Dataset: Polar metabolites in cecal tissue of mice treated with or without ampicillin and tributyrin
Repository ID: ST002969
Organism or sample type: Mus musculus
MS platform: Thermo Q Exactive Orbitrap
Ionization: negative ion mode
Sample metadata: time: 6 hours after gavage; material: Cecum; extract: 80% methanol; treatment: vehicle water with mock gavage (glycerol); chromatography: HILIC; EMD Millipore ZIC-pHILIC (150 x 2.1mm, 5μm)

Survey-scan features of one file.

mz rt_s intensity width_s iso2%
67.030 60 5.3e4 6 -
104.026 60 5.1e4 10 -
94.005 60 4.9e4 10 -
198.078 60 4.8e4 16 -
89.025 66 4.1e5 28 -
61.008 66 1.5e5 10 -
60.978 66 4.9e4 6 -
162.078 68 6.2e4 8 -
149.994 70 9.2e4 84 -
61.008 72 1.4e5 8 -
117.929 74 1.2e5 50 -
61.008 74 1.2e5 10 -
128.010 76 2.4e5 54 -
116.934 76 5.6e4 69 -
73.005 78 2.0e5 18 -
100.986 78 6.0e4 34 -
93.009 80 5.4e4 12 -
61.008 82 1.6e5 12 -
60.977 86 1.7e5 14 -
122.036 88 1.3e5 37 -
112.052 90 4.3e5 90 -
91.030 90 2.1e5 24 -
61.009 90 1.5e5 10 -
114.020 90 7.9e4 39 -
59.985 92 6.3e4 49 -
73.007 93 1.9e5 16 -
121.030 95 1.2e5 36 -
111.009 95 5.0e4 51 -
170.021 97 1.9e5 62 -
146.072 99 7.1e4 39 -
150.031 105 6.2e4 23 -
93.009 105 6.1e4 26 -
175.063 105 5.3e4 21 -
73.008 107 1.8e5 16 -
96.009 107 1.2e5 117 -
66.010 107 1.1e5 33 -
134.895 109 9.1e4 21 -
786.542 111 1.0e5 11 -
813.563 111 7.2e4 9 -
848.551 111 6.5e4 9 -
61.008 113 1.3e5 7 -
172.063 113 7.9e4 21 -
93.009 113 7.7e4 13 -
107.038 113 7.1e4 11 -
135.068 113 5.9e4 33 -
725.513 113 4.5e5 13 -
751.531 113 4.5e5 13 29
804.555 113 1.5e5 13 -
816.553 113 1.4e5 13 -
787.549 113 1.4e5 15 -
498.930 113 1.2e5 11 -
806.571 113 1.1e5 11 -
830.570 113 1.1e5 11 -
831.573 113 9.9e4 7 -
814.576 113 9.6e4 7 -
721.483 113 9.3e4 6 -
802.571 113 9.2e4 9 -
661.439 113 8.6e4 11 -
479.356 113 8.0e4 9 -
762.507 113 7.0e4 11 -
713.468 113 6.1e4 9 -
810.543 113 5.7e4 9 -
832.549 113 5.0e4 9 -
709.520 113 4.8e4 6 -
73.009 115 1.9e5 7 -
477.305 115 5.5e5 18 -
791.487 115 5.3e5 20 -
776.523 115 4.7e5 11 -
750.508 115 3.3e5 11 -
493.336 115 2.4e5 11 -
802.539 115 2.2e5 11 -
491.320 115 2.0e5 11 -
754.541 115 1.8e5 13 -
779.546 115 1.7e5 9 -
794.536 115 1.6e5 13 -
774.507 115 1.6e5 9 -
808.550 115 1.6e5 13 -
836.581 115 1.3e5 9 -
673.482 115 1.3e5 11 -
697.484 115 1.3e5 11 -
765.526 115 1.2e5 11 -
715.492 115 1.2e5 9 -
791.541 115 1.0e5 13 -
804.521 115 9.8e4 7 -
780.521 115 9.6e4 13 -
800.523 115 9.4e4 13 -
864.611 115 8.5e4 13 -
805.619 115 7.4e4 9 -
790.504 115 7.1e4 7 -
541.321 115 6.4e4 7 -
766.502 115 6.1e4 7 -
814.539 115 6.1e4 9 -
740.526 115 6.1e4 7 -
637.306 115 5.9e4 9 -
808.516 115 5.8e4 11 -
742.507 115 5.3e4 7 -
768.520 115 5.3e4 7 -
112.986 117 1.8e5 98 -
417.210 117 5.1e4 11 -
763.609 117 2.7e5 11 -
761.592 117 2.3e5 11 -
787.609 117 2.2e5 11 -
527.305 117 1.5e5 15 -
449.363 117 1.4e5 11 -
770.536 117 1.2e5 9 -
862.596 117 1.2e5 15 -
785.594 117 1.0e5 9 -
478.289 117 1.0e5 9 -
653.464 117 9.5e4 9 -
768.490 117 9.2e4 13 -
737.595 117 9.2e4 7 -
777.588 117 9.0e4 6 -
677.470 117 8.7e4 9 -
485.221 117 7.8e4 15 -
505.336 117 5.9e4 9 -
743.521 117 5.9e4 7 -
754.510 117 5.7e4 9 -
828.554 117 5.3e4 11 -
381.337 119 3.7e5 9 -
73.008 119 2.4e5 6 -
425.364 119 1.3e5 9 -
96.959 119 8.5e4 7 -
369.337 119 8.0e4 9 -
423.349 119 6.8e4 7 -
721.578 119 3.0e5 14 -
575.469 119 2.2e5 16 -
467.410 119 2.2e5 11 -
713.269 119 2.1e5 13 -
789.625 119 1.8e5 11 -
438.367 119 1.3e5 7 -
510.334 119 1.1e5 11 -
800.556 119 1.0e5 13 -
577.484 119 8.8e4 7 -
509.458 119 8.6e4 7 -
805.505 119 6.7e4 13 -
730.511 119 6.6e4 7 -
758.542 119 6.3e4 9 -
645.561 119 5.3e4 7 -
250.145 120 3.9e5 13 -
315.137 120 2.5e5 12 -
379.322 120 9.8e4 7 -
573.453 121 1.8e5 11 -
481.427 121 7.4e4 11 -
365.164 122 5.7e4 11 -
166.040 122 4.9e4 5 -
531.303 123 2.8e5 5 -
498.970 123 2.0e5 9 -
480.287 123 1.8e5 13 -
591.340 123 1.7e5 5 -
731.459 123 1.5e5 7 -
555.390 123 1.2e5 7 -
508.318 123 9.0e4 11 -
353.200 124 5.6e5 11 -
323.190 124 4.5e5 14 -
165.041 124 4.4e5 16 -
337.205 124 3.1e5 18 -
96.960 124 2.2e5 7 -
367.216 124 2.0e5 11 -
381.232 124 1.7e5 16 -
61.008 124 1.1e5 21 -
395.246 124 1.1e5 18 -
367.231 124 1.1e5 15 -
285.223 124 8.8e4 9 -
74.025 124 7.0e4 9 -
369.301 124 6.6e4 7 -
151.040 124 4.8e4 16 -
669.496 124 5.4e5 14 -
693.496 124 5.3e5 14 -
677.501 124 5.3e5 12 -
665.356 124 5.1e5 7 -
439.273 124 5.0e5 9 -
547.274 124 4.6e5 16 -
653.500 124 4.2e5 9 -
727.446 124 3.0e5 7 -
649.505 124 2.8e5 9 -
469.284 124 2.7e5 16 -
647.490 124 2.7e5 12 -
667.479 124 2.5e5 9 -
651.484 124 2.3e5 9 -
552.336 124 2.2e5 9 -
689.537 124 2.2e5 12 -
847.443 124 2.1e5 7 -
455.268 124 2.1e5 16 -
623.490 124 1.9e5 11 -
629.479 124 1.7e5 11 -
493.263 124 1.5e5 5 -
621.474 124 1.4e5 7 -
671.418 124 1.4e5 9 -
499.294 124 1.2e5 5 -
279.127 126 5.7e5 11 -
303.200 126 4.5e5 9 -
120.057 126 3.6e5 11 -
79.957 126 2.9e5 12 -
351.221 126 2.7e5 18 -
183.012 126 2.4e5 9 -
397.226 126 2.4e5 9 -
418.317 126 2.4e5 14 -
313.079 126 2.3e5 12 -
349.205 126 2.0e5 9 -
108.057 126 1.7e5 7 -
353.216 126 1.6e5 16 -
138.067 126 1.3e5 9 -
277.184 126 1.3e5 7 -
363.221 126 1.3e5 7 -
79.956 126 1.2e5 12 -
291.200 126 9.1e4 9 -
319.195 126 8.9e4 9 -
474.363 126 4.9e5 9 -
443.247 126 4.4e5 12 -
457.226 126 4.1e5 10 -
672.405 126 3.9e5 9 -
566.352 126 3.8e5 9 -
495.279 126 3.7e5 9 -
444.316 126 3.7e5 9 -
663.358 126 3.4e5 12 -
582.348 126 3.2e5 9 -
472.348 126 2.9e5 9 -
637.505 126 2.9e5 11 -
509.331 126 2.8e5 18 -
507.315 126 2.7e5 14 -
525.326 126 2.6e5 11 -
496.973 126 2.6e5 9 -
594.312 126 2.5e5 9 -
553.319 126 2.5e5 34 -
517.263 126 2.4e5 9 -
635.490 126 2.3e5 9 -
495.315 126 2.0e5 14 -
513.310 126 1.9e5 13 -
711.502 126 1.7e5 11 -
663.485 126 1.7e5 9 -
557.336 126 1.2e5 11 -
410.237 127 5.6e5 9 -
283.137 127 5.1e5 9 -
386.237 127 4.9e5 10 -
336.327 127 3.4e5 14 -
341.179 127 3.2e5 9 -
401.254 127 2.9e5 7 -
327.290 127 2.6e5 16 -
389.291 127 2.5e5 17 -
337.184 127 2.0e5 7 -
367.358 127 2.0e5 9 -
327.164 127 1.7e5 7 -
431.337 127 1.6e5 14 -
365.342 127 1.5e5 11 -
242.176 127 1.4e5 9 -
411.348 127 1.3e5 16 -
408.222 127 1.0e5 7 -
434.237 127 9.4e4 9 -
157.087 127 6.3e4 11 -
759.518 128 5.1e5 9 -
513.289 128 4.8e5 16 -
767.488 128 4.3e5 16 -
496.274 128 4.2e5 7 -
477.286 128 4.0e5 20 -
563.268 128 3.9e5 14 -
476.343 128 3.7e5 14 -
729.506 128 3.6e5 7 -
709.490 128 3.6e5 9 -
523.310 128 3.6e5 14 -
524.233 128 3.5e5 10 -
703.491 128 3.5e5 9 -
583.295 128 3.1e5 9 -
655.149 128 2.9e5 12 -
714.455 128 2.9e5 7 -
792.490 128 2.9e5 25 -
757.538 128 2.9e5 7 -
717.508 128 2.7e5 7 -
555.337 128 2.0e5 9 -
488.341 128 1.8e5 9 -
244.101 129 5.7e5 10 -
401.291 129 5.4e5 12 -
281.143 129 4.2e5 10 -
255.106 129 3.3e5 9 -
321.211 129 3.1e5 12 -
354.247 129 2.5e5 7 -
356.263 129 2.4e5 9 -
371.280 129 2.3e5 14 -
337.311 129 2.1e5 10 -
297.280 129 2.0e5 12 -
355.322 129 1.9e5 20 -
325.275 129 1.8e5 12 -
91.022 129 1.7e5 25 -
297.047 129 1.5e5 17 -
339.254 129 1.4e5 14 -
357.280 129 1.3e5 10 -
295.158 129 1.3e5 7 -
67.176 129 1.2e5 10 -
117.929 129 1.2e5 14 -
373.296 129 1.2e5 9 -
437.267 129 1.2e5 7 -
383.353 129 1.0e5 18 -
379.321 129 6.5e4 7 -
547.311 129 5.5e5 7 -
499.310 129 5.2e5 10 -
457.317 129 4.9e5 9 -
438.270 129 4.7e5 6 -
521.258 129 4.6e5 10 -
561.489 129 4.5e5 9 -
523.364 129 4.5e5 12 -
667.589 129 4.3e5 7 -
498.236 129 4.2e5 9 -
663.555 129 3.8e5 9 -
556.268 129 3.7e5 9 -
471.333 129 3.6e5 9 -
506.258 129 3.6e5 10 -
484.220 129 3.5e5 9 -
685.539 129 3.5e5 10 -
669.605 129 3.5e5 9 -
671.145 129 3.5e5 9 -
485.349 129 3.4e5 12 -
441.301 129 3.3e5 7 -
501.286 129 3.1e5 16 -
691.493 129 3.1e5 9 -
463.380 129 3.0e5 12 -
459.348 129 3.0e5 9 -
539.358 129 2.9e5 12 -
563.505 129 2.9e5 7 -
482.259 129 2.8e5 9 -
534.284 129 2.8e5 9 -
586.352 129 2.7e5 9 -
523.274 129 2.6e5 17 -
485.267 129 2.4e5 7 -
754.539 129 2.2e5 12 -
447.275 129 2.1e5 14 -
581.279 129 1.9e5 9 -
475.327 129 1.8e5 7 -
447.348 129 1.8e5 12 -
236.096 131 5.6e5 9 -
417.286 131 4.9e5 12 -
325.238 131 3.6e5 14 -
295.264 131 2.5e5 14 -
249.153 131 2.5e5 10 -
157.123 131 2.4e5 14 -
333.280 131 2.1e5 10 -
269.131 131 1.8e5 7 -
344.153 131 1.8e5 9 -
187.098 131 1.7e5 9 -
341.270 131 1.5e5 9 -
205.160 131 1.5e5 10 -
275.143 131 1.4e5 9 -
233.155 131 1.4e5 18 -
224.028 131 1.4e5 18 -
97.030 131 8.9e4 9 -
66.943 131 6.6e4 10 -
492.310 131 5.5e5 10 -
599.526 131 5.4e5 10 -
840.540 131 5.4e5 21 -
448.138 131 5.4e5 16 -
542.289 131 5.3e5 10 -
490.247 131 5.1e5 9 -
477.359 131 4.9e5 14 -
588.368 131 4.5e5 9 -
502.294 131 4.5e5 9 -
520.305 131 4.5e5 9 -
539.303 131 4.1e5 12 -
546.321 131 4.0e5 9 -
770.571 131 4.0e5 9 -
616.399 131 3.9e5 9 -
449.221 131 3.9e5 12 -
538.351 131 3.8e5 9 -
556.304 131 3.8e5 10 -
568.304 131 3.6e5 21 -
505.318 131 3.5e5 21 -
530.325 131 3.5e5 9 -
763.543 131 3.4e5 16 -
743.480 131 3.4e5 12 -
443.301 131 3.4e5 9 -
614.347 131 2.8e5 7 -
515.304 131 2.6e5 43 -
542.325 131 2.6e5 12 -
528.309 131 2.5e5 7 -
655.552 131 2.5e5 7 -
447.296 131 2.3e5 14 -
627.153 131 2.3e5 9 -
653.537 131 2.2e5 7 -
651.522 131 2.1e5 7 -
415.270 133 5.1e5 16 -
241.057 133 4.5e5 14 -
170.021 133 4.4e5 14 -
390.286 133 4.0e5 16 -
171.103 133 3.9e5 16 -
59.014 133 3.5e5 7 -
419.302 133 3.0e5 14 -
300.200 133 2.9e5 5 -
357.301 133 2.6e5 12 -
242.221 133 2.5e5 11 -
343.228 133 2.5e5 12 -
413.197 133 2.2e5 16 -
314.216 133 2.1e5 7 -
321.243 133 2.1e5 16 -
285.243 133 2.1e5 10 -
400.278 133 1.9e5 14 -
385.260 133 1.8e5 10 -
369.265 133 1.8e5 16 -
328.257 133 1.6e5 12 -
299.223 133 1.3e5 14 -
345.243 133 1.2e5 9 -
352.322 133 9.6e4 9 -
76.659 133 9.0e4 12 -
66.708 133 6.6e4 9 -
